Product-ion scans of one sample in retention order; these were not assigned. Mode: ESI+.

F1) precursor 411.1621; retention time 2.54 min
109.0644, 6 / 120.0804, 7 / 125.0582, 5 / 193.0722, 5 / 212.0996, 4 / 229.1121, 7 / 249.1061, 6 / 251.0791, 5 / 282.1411, 5 / 295.1465, 5 / 313.0658, 4 / 396.2127, 6 / 409.1831, 51 / 411.1618, 100

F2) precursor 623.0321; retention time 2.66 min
289.9422, 8 / 331.9538, 12 / 351.9606, 10 / 393.9709, 23 / 413.9778, 16 / 415.9721, 16 / 455.9876, 23 / 457.9848, 6 / 475.9935, 22 / 477.9906, 38 / 540.0062, 100 / 541.0084, 12 / 558.0175, 34 / 623.0316, 93

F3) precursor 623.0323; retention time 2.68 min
289.9429, 7 / 331.9542, 13 / 351.9607, 10 / 393.9706, 23 / 413.9772, 15 / 415.9722, 15 / 455.9873, 21 / 457.9833, 6 / 475.9931, 23 / 477.9895, 40 / 540.0055, 100 / 541.0095, 12 / 558.0165, 37 / 623.0320, 97

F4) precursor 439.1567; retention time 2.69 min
120.0808, 15 / 154.0496, 10 / 213.1244, 88 / 214.1240, 11 / 223.0890, 9 / 230.1371, 12 / 238.0712, 10 / 239.0817, 17 / 255.1229, 15 / 295.0632, 10 / 299.0768, 9 / 343.0800, 16 / 357.1799, 16 / 439.1593, 100

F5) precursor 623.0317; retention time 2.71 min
289.9427, 7 / 331.9533, 10 / 351.9603, 9 / 393.9702, 23 / 413.9773, 15 / 415.9715, 14 / 455.9876, 19 / 457.9853, 7 / 475.9930, 24 / 477.9894, 37 / 540.0062, 100 / 541.0074, 12 / 558.0165, 33 / 623.0312, 90

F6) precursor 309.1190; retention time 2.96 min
95.0830, 45 / 109.1010, 56 / 113.0626, 44 / 125.0966, 45 / 131.0844, 53 / 133.0986, 99 / 152.0250, 44 / 160.0816, 47 / 187.0863, 44 / 189.0932, 54 / 201.0304, 44 / 208.0988, 100 / 225.1067, 97 / 307.1524, 51

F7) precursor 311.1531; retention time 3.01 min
105.0715, 12 / 107.0839, 17 / 131.0836, 15 / 137.1045, 15 / 159.1173, 13 / 163.0703, 15 / 173.0939, 19 / 185.0992, 12 / 189.0896, 17 / 195.1005, 16 / 201.1326, 12 / 309.1263, 24 / 309.1708, 16 / 311.1502, 100

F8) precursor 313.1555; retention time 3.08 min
103.0567, 5 / 113.0329, 2 / 119.0828, 3 / 120.0804, 61 / 121.0818, 4 / 145.1021, 4 / 153.0879, 2 / 166.0844, 4 / 173.0963, 2 / 205.1232, 2 / 229.1249, 2 / 293.1379, 3 / 295.1615, 3 / 311.1829, 100

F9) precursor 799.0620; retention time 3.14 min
109.0262, 6 / 235.0219, 6 / 245.0075, 3 / 247.0259, 4 / 273.0107, 4 / 275.0179, 6 / 319.0096, 18 / 320.0078, 5 / 337.0192, 100 / 338.0240, 13 / 339.0241, 3 / 441.2373, 3 / 463.0529, 7 / 799.0580, 34

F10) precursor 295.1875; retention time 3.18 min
117.0745, 5 / 119.0480, 8 / 125.0565, 5 / 131.0836, 6 / 135.0825, 5 / 145.0975, 10 / 157.1026, 6 / 163.1121, 7 / 173.1304, 6 / 185.1293, 8 / 201.1279, 6 / 229.1197, 5 / 249.0238, 6 / 295.1884, 100

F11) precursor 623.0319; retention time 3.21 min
289.9420, 7 / 331.9541, 12 / 351.9601, 7 / 393.9707, 23 / 413.9760, 15 / 415.9727, 14 / 455.9872, 20 / 457.9841, 7 / 475.9923, 23 / 477.9888, 37 / 540.0065, 100 / 541.0082, 11 / 558.0164, 31 / 623.0317, 88

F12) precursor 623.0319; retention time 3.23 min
289.9430, 8 / 331.9530, 12 / 351.9609, 9 / 393.9701, 23 / 413.9767, 15 / 415.9720, 15 / 455.9872, 21 / 457.9830, 7 / 475.9927, 22 / 477.9880, 39 / 540.0056, 100 / 541.0065, 11 / 558.0166, 35 / 623.0313, 93

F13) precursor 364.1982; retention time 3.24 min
120.0786, 3 / 136.0611, 100 / 137.0617, 6 / 157.1019, 2 / 165.1253, 3 / 174.0730, 4 / 191.0796, 4 / 193.1216, 10 / 211.1324, 4 / 225.1264, 3 / 271.1765, 3 / 307.1314, 3 / 347.1773, 2 / 364.1974, 17

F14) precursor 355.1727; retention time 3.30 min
121.0635, 5 / 132.0834, 3 / 159.0883, 5 / 161.0976, 3 / 165.0885, 4 / 166.0480, 5 / 180.0645, 5 / 193.1216, 5 / 203.0519, 7 / 222.1144, 17 / 337.1683, 5 / 353.1563, 9 / 353.1950, 28 / 355.1727, 100

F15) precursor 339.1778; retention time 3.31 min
95.0490, 13 / 101.0638, 13 / 109.0643, 12 / 121.0999, 14 / 145.0987, 9 / 149.0951, 11 / 161.0929, 15 / 171.1095, 11 / 173.1335, 14 / 208.1349, 9 / 320.1453, 13 / 323.1870, 12 / 337.1645, 15 / 339.1764, 100

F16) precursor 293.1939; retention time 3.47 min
156.1374, 4 / 193.0739, 5 / 194.0859, 9 / 207.0920, 5 / 211.1250, 4 / 212.0944, 17 / 230.1061, 78 / 231.1071, 6 / 239.1096, 6 / 248.1169, 100 / 249.1203, 7 / 257.1183, 33 / 258.1233, 5 / 275.1254, 6

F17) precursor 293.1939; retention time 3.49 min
107.0859, 7 / 161.0948, 4 / 175.0635, 4 / 193.1207, 5 / 194.0860, 6 / 202.1236, 4 / 212.0971, 18 / 230.1062, 93 / 231.1064, 8 / 248.1166, 100 / 249.1205, 17 / 257.1186, 41 / 258.1188, 4 / 275.1318, 6

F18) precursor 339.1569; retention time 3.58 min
95.0488, 19 / 119.0836, 13 / 121.0985, 14 / 123.0798, 15 / 137.0598, 12 / 166.0487, 40 / 180.0640, 23 / 191.1117, 9 / 204.0967, 13 / 222.1112, 100 / 223.1126, 18 / 229.0707, 10 / 337.1625, 21 / 337.2059, 18

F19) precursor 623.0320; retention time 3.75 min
289.9425, 6 / 331.9540, 11 / 351.9594, 8 / 393.9709, 21 / 413.9770, 14 / 415.9721, 15 / 455.9870, 19 / 457.9837, 6 / 475.9932, 22 / 477.9886, 36 / 540.0056, 100 / 541.0076, 11 / 558.0179, 34 / 623.0310, 93

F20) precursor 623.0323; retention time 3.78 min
289.9431, 7 / 331.9538, 10 / 351.9600, 9 / 393.9701, 20 / 413.9762, 13 / 415.9719, 14 / 455.9865, 18 / 457.9835, 7 / 475.9933, 22 / 477.9890, 37 / 540.0062, 100 / 541.0089, 12 / 558.0168, 28 / 623.0312, 93

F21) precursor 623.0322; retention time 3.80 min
289.9453, 7 / 331.9536, 12 / 351.9597, 9 / 393.9706, 23 / 413.9775, 15 / 415.9721, 15 / 455.9859, 22 / 457.9825, 7 / 475.9932, 24 / 477.9888, 39 / 540.0059, 100 / 541.0088, 12 / 558.0156, 33 / 623.0312, 96

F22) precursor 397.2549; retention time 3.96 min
109.0677, 8 / 133.1012, 9 / 135.0817, 9 / 149.1013, 13 / 157.0982, 7 / 169.0959, 10 / 175.1505, 7 / 279.1523, 8 / 335.2533, 23 / 336.2557, 8 / 337.2711, 28 / 395.1957, 7 / 395.2391, 54 / 397.2529, 100

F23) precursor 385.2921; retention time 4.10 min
109.0999, 10 / 111.0770, 7 / 121.0253, 8 / 131.0841, 9 / 133.1048, 8 / 137.0606, 11 / 147.1164, 10 / 159.1113, 9 / 167.1040, 10 / 205.1311, 12 / 213.1323, 12 / 271.1559, 9 / 383.2790, 20 / 385.2950, 100

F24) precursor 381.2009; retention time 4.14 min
136.0406, 3 / 153.0411, 3 / 154.0485, 3 / 166.0506, 27 / 167.0529, 2 / 180.0660, 8 / 204.1019, 9 / 222.1122, 100 / 223.1168, 11

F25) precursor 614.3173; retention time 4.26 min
109.0688, 14 / 160.0634, 18 / 167.0697, 6 / 178.0694, 6 / 193.0858, 5 / 257.1249, 9 / 270.1713, 23 / 271.1760, 7 / 288.1446, 9 / 288.1839, 100 / 289.1828, 17 / 582.2937, 6 / 596.3132, 5 / 614.3150, 19

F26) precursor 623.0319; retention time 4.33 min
289.9424, 7 / 331.9537, 12 / 351.9590, 8 / 393.9695, 22 / 413.9753, 14 / 415.9719, 14 / 455.9866, 20 / 457.9816, 7 / 475.9933, 24 / 477.9887, 40 / 540.0056, 100 / 541.0073, 11 / 558.0161, 35 / 623.0300, 93

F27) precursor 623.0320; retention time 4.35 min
289.9430, 7 / 331.9547, 13 / 351.9608, 9 / 393.9709, 22 / 413.9764, 16 / 415.9728, 14 / 455.9873, 21 / 457.9848, 6 / 475.9944, 22 / 477.9889, 40 / 540.0056, 100 / 541.0096, 11 / 558.0158, 34 / 623.0316, 93

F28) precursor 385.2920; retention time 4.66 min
102.0223, 8 / 119.0851, 9 / 136.0581, 9 / 189.0944, 9 / 209.1337, 11 / 225.1295, 16 / 226.0759, 8 / 237.1642, 10 / 247.0808, 9 / 247.0980, 12 / 287.1479, 8 / 309.1560, 9 / 383.2737, 23 / 385.2920, 100

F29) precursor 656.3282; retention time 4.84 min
160.0613, 14 / 178.0708, 3 / 270.1706, 22 / 271.1745, 6 / 288.1811, 100 / 289.1850, 16 / 290.1821, 2 / 456.2219, 5 / 656.3294, 24

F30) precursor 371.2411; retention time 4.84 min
106.0498, 7 / 109.0633, 7 / 111.0855, 7 / 119.0882, 7 / 121.1015, 7 / 133.0991, 15 / 149.0953, 8 / 175.0770, 7 / 179.1776, 7 / 193.1224, 7 / 195.1366, 6 / 292.2362, 7 / 329.1916, 10 / 371.2405, 100

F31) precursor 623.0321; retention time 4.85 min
289.9416, 8 / 331.9534, 12 / 351.9604, 8 / 353.9561, 7 / 393.9694, 24 / 413.9757, 15 / 415.9724, 12 / 455.9870, 21 / 475.9936, 26 / 477.9889, 42 / 540.0052, 100 / 541.0068, 13 / 558.0157, 36 / 623.0314, 89

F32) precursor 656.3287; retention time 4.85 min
135.1177, 3 / 160.0607, 13 / 178.0735, 7 / 205.1187, 3 / 237.1552, 2 / 270.1708, 25 / 271.1752, 5 / 288.1818, 100 / 289.1833, 20 / 331.1835, 2 / 347.1768, 3 / 349.1931, 3 / 456.2263, 3 / 656.3293, 18

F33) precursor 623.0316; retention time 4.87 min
289.9438, 8 / 331.9543, 12 / 351.9586, 9 / 393.9709, 24 / 413.9778, 15 / 415.9711, 16 / 455.9879, 21 / 457.9837, 6 / 475.9944, 26 / 477.9891, 40 / 540.0057, 100 / 541.0096, 10 / 558.0151, 34 / 623.0320, 86

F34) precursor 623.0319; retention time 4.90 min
289.9420, 7 / 331.9537, 12 / 351.9594, 9 / 393.9701, 21 / 413.9771, 14 / 415.9722, 13 / 455.9866, 20 / 457.9835, 7 / 475.9938, 22 / 477.9894, 38 / 540.0057, 100 / 541.0098, 11 / 558.0165, 32 / 623.0314, 92

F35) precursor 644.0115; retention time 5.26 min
131.0865, 3 / 185.1254, 3 / 195.1039, 3 / 207.1071, 3 / 221.1494, 3 / 269.1137, 3 / 331.1864, 6 / 333.2029, 100 / 334.2062, 23 / 335.2185, 44 / 336.2178, 6 / 337.2045, 4 / 641.2382, 3 / 644.0049, 5

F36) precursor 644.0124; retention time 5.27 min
167.1042, 7 / 177.0866, 9 / 181.1209, 6 / 199.1595, 5 / 285.1903, 8 / 305.1747, 5 / 305.2138, 6 / 317.2105, 6 / 333.2022, 100 / 334.2090, 13 / 335.2191, 97 / 336.2232, 20 / 602.0256, 6 / 628.4171, 6

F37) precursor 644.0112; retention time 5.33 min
111.1185, 9 / 215.1419, 8 / 298.2750, 8 / 313.1545, 7 / 316.2876, 21 / 331.1928, 29 / 332.1890, 10 / 333.2045, 100 / 334.2073, 18 / 335.2172, 94 / 336.2290, 9 / 597.2551, 7 / 641.2654, 9 / 644.0031, 14

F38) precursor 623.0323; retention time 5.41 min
289.9428, 8 / 331.9543, 12 / 351.9613, 9 / 393.9710, 28 / 413.9770, 16 / 415.9730, 16 / 455.9881, 20 / 475.9933, 23 / 477.9903, 41 / 540.0059, 100 / 541.0080, 13 / 558.0164, 33 / 562.2615, 10 / 623.0317, 92

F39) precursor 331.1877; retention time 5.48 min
96.0593, 8 / 101.0619, 8 / 120.0812, 9 / 139.1162, 14 / 147.1215, 8 / 161.1308, 8 / 177.0913, 14 / 183.1204, 7 / 198.1371, 8 / 202.1176, 9 / 216.1236, 9 / 227.0589, 8 / 259.1152, 8 / 331.1904, 100

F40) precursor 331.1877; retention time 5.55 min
99.0460, 9 / 107.0865, 12 / 110.9712, 8 / 111.0819, 12 / 133.1041, 15 / 135.0797, 9 / 150.1305, 8 / 163.1477, 8 / 172.1189, 8 / 241.2711, 9 / 247.0828, 12 / 268.2635, 10 / 277.2199, 16 / 331.1845, 100

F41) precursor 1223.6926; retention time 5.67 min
137.0965, 29 / 155.1063, 43 / 173.1167, 66 / 191.1786, 32 / 265.0914, 38 / 295.1017, 28 / 309.2060, 28 / 327.2148, 26 / 389.3193, 35 / 407.3304, 100 / 408.3325, 27 / 425.3395, 45 / 435.3229, 43 / 453.3349, 66

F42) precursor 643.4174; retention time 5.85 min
246.1601, 5 / 313.1799, 3 / 330.2040, 4 / 331.1875, 13 / 332.1903, 3 / 333.2033, 100 / 334.2052, 18 / 335.2128, 3 / 554.2108, 3

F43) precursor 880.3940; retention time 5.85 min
318.2221, 9 / 319.2249, 3 / 378.2478, 10 / 379.2451, 4 / 438.2544, 3 / 567.3295, 3 / 569.3345, 3 / 580.2838, 3 / 700.3274, 3 / 760.3481, 12 / 761.3586, 3 / 820.3721, 35 / 821.3734, 12 / 880.3921, 100

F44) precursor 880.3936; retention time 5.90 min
169.1022, 6 / 184.0727, 11 / 315.1977, 13 / 318.2214, 13 / 378.2390, 10 / 379.2422, 15 / 567.3268, 8 / 640.3054, 8 / 760.3467, 19 / 761.3577, 12 / 820.3736, 23 / 821.3719, 19 / 822.3783, 8 / 880.3901, 100

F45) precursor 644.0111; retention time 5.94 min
136.0624, 5 / 177.1227, 4 / 213.1695, 4 / 224.1610, 6 / 241.0780, 4 / 269.1740, 3 / 333.2033, 100 / 334.2036, 18 / 335.2181, 4 / 537.2131, 4 / 609.2432, 4 / 610.2674, 5 / 641.2697, 6 / 644.0161, 12

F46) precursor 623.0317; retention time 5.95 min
289.9442, 6 / 331.9529, 12 / 351.9587, 8 / 393.9703, 20 / 413.9768, 16 / 415.9731, 14 / 455.9870, 19 / 457.9844, 8 / 475.9916, 20 / 477.9890, 39 / 540.0053, 100 / 541.0089, 12 / 558.0165, 28 / 623.0308, 93

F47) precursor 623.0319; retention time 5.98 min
289.9429, 6 / 331.9526, 9 / 351.9586, 7 / 393.9708, 19 / 413.9760, 14 / 415.9726, 13 / 455.9876, 18 / 457.9835, 5 / 475.9940, 24 / 477.9887, 33 / 540.0055, 90 / 541.0078, 10 / 558.0165, 27 / 623.0318, 100

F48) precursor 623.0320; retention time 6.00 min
289.9443, 7 / 331.9544, 11 / 351.9597, 9 / 393.9706, 24 / 413.9763, 14 / 415.9721, 14 / 455.9874, 20 / 457.9828, 7 / 475.9938, 25 / 477.9884, 39 / 540.0056, 100 / 541.0085, 11 / 558.0158, 33 / 623.0314, 98

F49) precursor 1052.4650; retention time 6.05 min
184.0752, 4 / 191.1069, 3 / 193.1137, 3 / 370.2529, 7 / 430.2753, 3 / 490.2956, 4 / 544.3287, 4 / 611.3503, 3 / 872.4324, 3 / 932.4264, 7 / 992.4379, 23 / 993.4529, 11 / 994.4366, 5 / 1052.4700, 100

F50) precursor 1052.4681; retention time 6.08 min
273.1447, 3 / 299.1127, 3 / 346.3348, 4 / 357.2430, 3 / 490.3005, 5 / 550.2994, 4 / 551.3226, 4 / 872.4176, 4 / 932.4137, 5 / 933.4392, 4 / 992.4506, 18 / 993.4571, 14 / 994.4467, 4 / 1052.4659, 100

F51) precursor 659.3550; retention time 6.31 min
133.1032, 5 / 143.0843, 5 / 157.1011, 7 / 195.0997, 5 / 249.1351, 5 / 293.2059, 5 / 317.1998, 5 / 329.0750, 11 / 331.1842, 6 / 349.2386, 6 / 365.1335, 100 / 365.2624, 6 / 366.1383, 19 / 367.1323, 6

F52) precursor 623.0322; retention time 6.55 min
289.9432, 7 / 331.9547, 12 / 351.9606, 9 / 393.9703, 21 / 413.9769, 15 / 415.9722, 15 / 455.9859, 23 / 457.9836, 7 / 475.9930, 26 / 477.9890, 38 / 540.0050, 100 / 541.0086, 12 / 558.0168, 35 / 623.0323, 90

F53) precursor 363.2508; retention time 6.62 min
125.0604, 5 / 133.1029, 6 / 153.0892, 6 / 161.1300, 5 / 177.0916, 6 / 180.1021, 8 / 195.1111, 8 / 207.1266, 5 / 208.1279, 6 / 223.1329, 8 / 257.2219, 6 / 324.3650, 11 / 335.2141, 5 / 363.2497, 100

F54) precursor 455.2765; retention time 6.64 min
105.0680, 3 / 107.0874, 5 / 133.1008, 3 / 149.0973, 3 / 159.1164, 4 / 161.1341, 4 / 163.1481, 4 / 177.1610, 4 / 189.1649, 3 / 190.1662, 5 / 191.1418, 3 / 221.1381, 3 / 233.1894, 3 / 455.2776, 100

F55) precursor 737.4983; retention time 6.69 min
109.0676, 1 / 133.1009, 1 / 163.1055, 2 / 175.1123, 1 / 184.0730, 29 / 273.1815, 2 / 281.2152, 2 / 313.2711, 2 / 507.4100, 1 / 640.4433, 2 / 678.3434, 1 / 688.4663, 2 / 735.4839, 2 / 737.5021, 100

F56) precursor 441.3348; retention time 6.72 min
135.0829, 79 / 145.1021, 68 / 157.0998, 57 / 161.1336, 56 / 167.0799, 51 / 175.1525, 48 / 179.1077, 44 / 183.0367, 45 / 187.1479, 51 / 191.1075, 100 / 199.1505, 48 / 215.1412, 62 / 223.1488, 51 / 284.2685, 50

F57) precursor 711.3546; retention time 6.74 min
171.1192, 8 / 173.1324, 14 / 184.0734, 10 / 199.1100, 15 / 217.1222, 100 / 218.1246, 13 / 235.1345, 13 / 253.1409, 9 / 277.1454, 12 / 505.3981, 10 / 573.4883, 8 / 651.3336, 8 / 707.4846, 8 / 711.3555, 36

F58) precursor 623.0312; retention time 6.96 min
289.9440, 9 / 331.9525, 13 / 393.9696, 25 / 413.9757, 16 / 415.9716, 15 / 455.9873, 22 / 457.9833, 8 / 475.9936, 26 / 477.9897, 42 / 540.0055, 100 / 541.0079, 12 / 558.0165, 36 / 607.2530, 11 / 623.0309, 90

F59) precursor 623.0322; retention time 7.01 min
331.9527, 9 / 351.9613, 8 / 393.9706, 22 / 413.9776, 14 / 415.9731, 15 / 455.9874, 20 / 475.9924, 21 / 477.9891, 38 / 540.0060, 100 / 541.0082, 10 / 547.2553, 7 / 558.0160, 32 / 606.2719, 21 / 623.0320, 93

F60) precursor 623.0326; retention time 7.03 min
289.9427, 9 / 331.9545, 13 / 351.9598, 9 / 393.9707, 26 / 413.9768, 16 / 415.9716, 17 / 455.9869, 21 / 475.9927, 25 / 477.2279, 7 / 477.9896, 40 / 540.0056, 100 / 541.0100, 12 / 558.0182, 37 / 623.0309, 94

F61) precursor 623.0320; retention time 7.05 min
289.9435, 6 / 331.9535, 12 / 351.9587, 9 / 393.9703, 24 / 413.9764, 16 / 415.9727, 14 / 455.9881, 18 / 457.9827, 6 / 475.9933, 22 / 477.9887, 39 / 540.0054, 100 / 541.0098, 11 / 558.0173, 36 / 623.0317, 100

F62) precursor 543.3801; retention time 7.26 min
117.0890, 30 / 157.1210, 15 / 175.1333, 35 / 233.1758, 28 / 313.1945, 30 / 331.2114, 38 / 371.2410, 14 / 389.2522, 100 / 390.2531, 43 / 445.2731, 12 / 447.2940, 77 / 448.2988, 26 / 505.3367, 51 / 506.3339, 12

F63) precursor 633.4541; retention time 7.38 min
121.1012, 5 / 149.1327, 4 / 159.1118, 4 / 163.1137, 4 / 184.0709, 4 / 213.1578, 4 / 221.1518, 6 / 353.2298, 4 / 559.2408, 6 / 575.2577, 7 / 615.4712, 4 / 631.3818, 8 / 631.4578, 8 / 633.4543, 100

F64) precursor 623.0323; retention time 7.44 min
287.9482, 6 / 289.9396, 6 / 331.9541, 13 / 351.9592, 8 / 393.9707, 22 / 413.9776, 14 / 415.9734, 14 / 455.9877, 17 / 475.9927, 22 / 477.9898, 37 / 540.0054, 100 / 541.0086, 11 / 558.0173, 33 / 623.0322, 99

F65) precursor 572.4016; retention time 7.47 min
117.0920, 38 / 175.1377, 50 / 233.1746, 49 / 255.1543, 19 / 313.1960, 33 / 331.2100, 50 / 340.2123, 22 / 371.2438, 41 / 389.2526, 94 / 445.2741, 21 / 447.2938, 100 / 448.2890, 19 / 505.3328, 63 / 563.3729, 33

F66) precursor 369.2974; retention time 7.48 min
105.0714, 9 / 107.0834, 8 / 119.0851, 6 / 139.0725, 6 / 146.0962, 5 / 147.1201, 7 / 157.1118, 6 / 171.1223, 6 / 201.1612, 10 / 231.0871, 5 / 260.1319, 8 / 324.2673, 6 / 367.3006, 7 / 369.2973, 100

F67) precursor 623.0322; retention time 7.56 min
331.9531, 11 / 351.9612, 10 / 393.9705, 21 / 413.9753, 17 / 415.9738, 16 / 455.9863, 22 / 475.9930, 24 / 477.9880, 38 / 519.2371, 7 / 536.2432, 8 / 540.0062, 100 / 541.0065, 13 / 558.0156, 35 / 623.0320, 95

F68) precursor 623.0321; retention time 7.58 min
289.9418, 7 / 331.9547, 9 / 351.9592, 9 / 393.9702, 24 / 413.9785, 15 / 415.9737, 12 / 455.9865, 20 / 457.9839, 6 / 475.9937, 21 / 477.9895, 39 / 540.0055, 99 / 541.0093, 13 / 558.0161, 30 / 623.0303, 100

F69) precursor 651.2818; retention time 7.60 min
109.0979, 3 / 140.0696, 4 / 184.0774, 5 / 203.1352, 3 / 461.2139, 3 / 522.2167, 3 / 533.2562, 4 / 591.2570, 9 / 592.2614, 6 / 593.2712, 23 / 594.2778, 12 / 635.2869, 13 / 649.2512, 3 / 651.2830, 100

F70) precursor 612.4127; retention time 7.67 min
175.1336, 28 / 191.1463, 14 / 233.1746, 27 / 313.2058, 19 / 333.2189, 13 / 389.2521, 24 / 447.2957, 36 / 448.2906, 15 / 505.3337, 33 / 549.2442, 17 / 563.3785, 19 / 609.2645, 100 / 610.2753, 41 / 612.4141, 96

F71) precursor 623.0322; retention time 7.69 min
184.0730, 7 / 331.9536, 10 / 351.9609, 8 / 393.9707, 21 / 413.9774, 15 / 415.9731, 11 / 455.9867, 21 / 457.9814, 6 / 475.9929, 21 / 477.9894, 37 / 540.0061, 98 / 541.0076, 11 / 558.0166, 31 / 623.0322, 100

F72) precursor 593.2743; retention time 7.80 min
235.1338, 12 / 263.1277, 6 / 281.1391, 6 / 322.1628, 4 / 350.1632, 3 / 461.2294, 5 / 505.2246, 4 / 531.2424, 11 / 532.2421, 6 / 533.2509, 31 / 534.2590, 13 / 591.2596, 28 / 591.3450, 11 / 593.2757, 100

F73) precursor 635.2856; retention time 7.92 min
106.0520, 8 / 121.0998, 3 / 505.2181, 3 / 520.2921, 3 / 547.2654, 3 / 572.3906, 4 / 573.3937, 4 / 575.2642, 16 / 576.2627, 11 / 576.3699, 3 / 632.4131, 3 / 633.4004, 19 / 633.4767, 4 / 635.2847, 100

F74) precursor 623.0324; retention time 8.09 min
289.9442, 6 / 331.9537, 12 / 351.9596, 9 / 353.9589, 6 / 393.9719, 22 / 413.9771, 16 / 415.9748, 14 / 455.9880, 20 / 475.9933, 26 / 477.9897, 39 / 540.0060, 100 / 541.0095, 10 / 558.0173, 34 / 623.0327, 94

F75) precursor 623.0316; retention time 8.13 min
289.9441, 5 / 331.9529, 8 / 351.9591, 10 / 393.9704, 22 / 413.9769, 15 / 415.9728, 18 / 455.9860, 22 / 475.9938, 22 / 477.9883, 39 / 478.9865, 5 / 540.0065, 99 / 541.0110, 10 / 558.0156, 31 / 623.0311, 100

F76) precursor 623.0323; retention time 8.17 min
289.9433, 6 / 331.9550, 14 / 351.9616, 11 / 393.9704, 25 / 413.9760, 14 / 415.9718, 15 / 455.9885, 23 / 457.9843, 8 / 475.9932, 26 / 477.9885, 42 / 540.0056, 100 / 541.0094, 13 / 558.0165, 35 / 623.0321, 100

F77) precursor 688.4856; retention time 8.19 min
117.0899, 50 / 157.1193, 27 / 175.1326, 66 / 176.1380, 26 / 233.1741, 41 / 313.1988, 35 / 331.2120, 39 / 371.2359, 29 / 389.2515, 88 / 447.2914, 100 / 505.3354, 53 / 506.3403, 27 / 563.3737, 43 / 621.4174, 56

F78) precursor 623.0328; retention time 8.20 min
289.9424, 6 / 331.9538, 12 / 351.9598, 11 / 393.9708, 24 / 413.9748, 13 / 415.9708, 14 / 455.9885, 19 / 457.9831, 6 / 475.9943, 24 / 477.9897, 37 / 540.0061, 100 / 541.0081, 13 / 558.0175, 34 / 623.0318, 87

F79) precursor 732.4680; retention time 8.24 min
184.0734, 23 / 233.1562, 4 / 260.1644, 24 / 261.1557, 4 / 288.1577, 9 / 306.1700, 46 / 307.1737, 10 / 324.1805, 4 / 560.3197, 10 / 612.4206, 5 / 620.3412, 4 / 672.4431, 28 / 673.4510, 12 / 732.4668, 100

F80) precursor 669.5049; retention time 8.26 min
109.1028, 23 / 207.1397, 16 / 234.1460, 39 / 235.1581, 18 / 261.2164, 16 / 262.1462, 19 / 280.1529, 100 / 281.1534, 17 / 313.2783, 27 / 540.0056, 22 / 573.4840, 58 / 574.4922, 25 / 622.0248, 89 / 667.4493, 21

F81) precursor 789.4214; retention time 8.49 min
184.0730, 100 / 185.0775, 10 / 186.0773, 3 / 275.2414, 3 / 283.1180, 3 / 593.2740, 7 / 729.3978, 2 / 789.4207, 16

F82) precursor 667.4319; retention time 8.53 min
255.1109, 5 / 283.1057, 12 / 295.1049, 5 / 311.1006, 11 / 313.1176, 6 / 329.1133, 100 / 330.1147, 14 / 339.0943, 7 / 357.1096, 86 / 358.1120, 10 / 389.1349, 37 / 390.1373, 12 / 622.0245, 29 / 665.4721, 5

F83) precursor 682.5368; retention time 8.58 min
223.1437, 77 / 251.1408, 38 / 269.1497, 63 / 311.1592, 33 / 353.2096, 46 / 363.2641, 52 / 381.2749, 100 / 423.2852, 83 / 424.2871, 33 / 465.3315, 73 / 553.4185, 28 / 577.4575, 80 / 578.4634, 29 / 637.4769, 46

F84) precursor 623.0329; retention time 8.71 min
289.9436, 6 / 331.9553, 11 / 351.9598, 7 / 393.9695, 19 / 413.9760, 14 / 415.9729, 13 / 455.9886, 20 / 457.9847, 6 / 475.9937, 21 / 477.9905, 40 / 540.0073, 95 / 541.0118, 11 / 558.0179, 36 / 623.0330, 100

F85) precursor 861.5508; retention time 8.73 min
149.0593, 12 / 163.1105, 10 / 415.1749, 100 / 416.1800, 27 / 471.2373, 74 / 472.2405, 17 / 527.2994, 68 / 528.3024, 28 / 563.2245, 19 / 581.2368, 9 / 619.2878, 13 / 675.3546, 10 / 731.4155, 10 / 861.5499, 14

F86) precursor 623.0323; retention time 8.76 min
289.9430, 7 / 331.9536, 10 / 351.9603, 7 / 353.9570, 6 / 393.9703, 20 / 413.9754, 12 / 415.9725, 12 / 455.9879, 17 / 475.9923, 23 / 477.9892, 40 / 540.0056, 96 / 541.0079, 11 / 558.0163, 30 / 623.0319, 100

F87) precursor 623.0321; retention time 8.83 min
264.1228, 8 / 289.9456, 7 / 331.9523, 12 / 351.9568, 9 / 393.9685, 23 / 413.9764, 15 / 415.9719, 16 / 455.9850, 24 / 475.9926, 22 / 477.9879, 39 / 540.0046, 97 / 541.0082, 12 / 558.0162, 39 / 623.0305, 100

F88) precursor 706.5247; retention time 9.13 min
306.1352, 25 / 324.1432, 17 / 334.1270, 13 / 352.1388, 19 / 370.1447, 17 / 418.2648, 10 / 436.2672, 15 / 438.2799, 10 / 482.2744, 45 / 483.2759, 10 / 550.4123, 10 / 594.4011, 77 / 595.4010, 24 / 706.5247, 100

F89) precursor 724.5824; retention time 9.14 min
279.1335, 22 / 335.1971, 66 / 353.2078, 35 / 391.2589, 79 / 392.2673, 22 / 409.2678, 18 / 465.3321, 100 / 466.3326, 30 / 521.3901, 44 / 522.4005, 13 / 567.3911, 13 / 595.4691, 20 / 679.5265, 32 / 680.5294, 13

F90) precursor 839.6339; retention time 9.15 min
290.1766, 12 / 316.1497, 25 / 334.1593, 13 / 338.1566, 14 / 344.1448, 16 / 345.1551, 10 / 360.1391, 16 / 362.1576, 100 / 363.1638, 20 / 380.1684, 73 / 381.1723, 11 / 436.2294, 35 / 492.2921, 13 / 839.6272, 12

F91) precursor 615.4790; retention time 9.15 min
177.0888, 100 / 178.0910, 9 / 193.1196, 39 / 194.1212, 4 / 209.1503, 2 / 223.0607, 2 / 265.1799, 3 / 309.2025, 16 / 337.2336, 24 / 338.2349, 5 / 469.3486, 5 / 497.3770, 2

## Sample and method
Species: Atta texana
Mass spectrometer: maXis
Study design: A laboratory Atta texana fungus garden fed maple leaves was deconstructed into maple leaves, four fungus garden layers (A to D, top to bottom) and three trash locations (top, middle, bottom). Extracts were profiled by LC-MS/MS to map how molecules change as plant material passes through the garden.
Run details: method: C18 reversed phase LC, maXis Q-TOF, ESI positive; material: fungus garden; setting: fungus garden layer A; extract: dichloromethane-methanol (2:1)
Project: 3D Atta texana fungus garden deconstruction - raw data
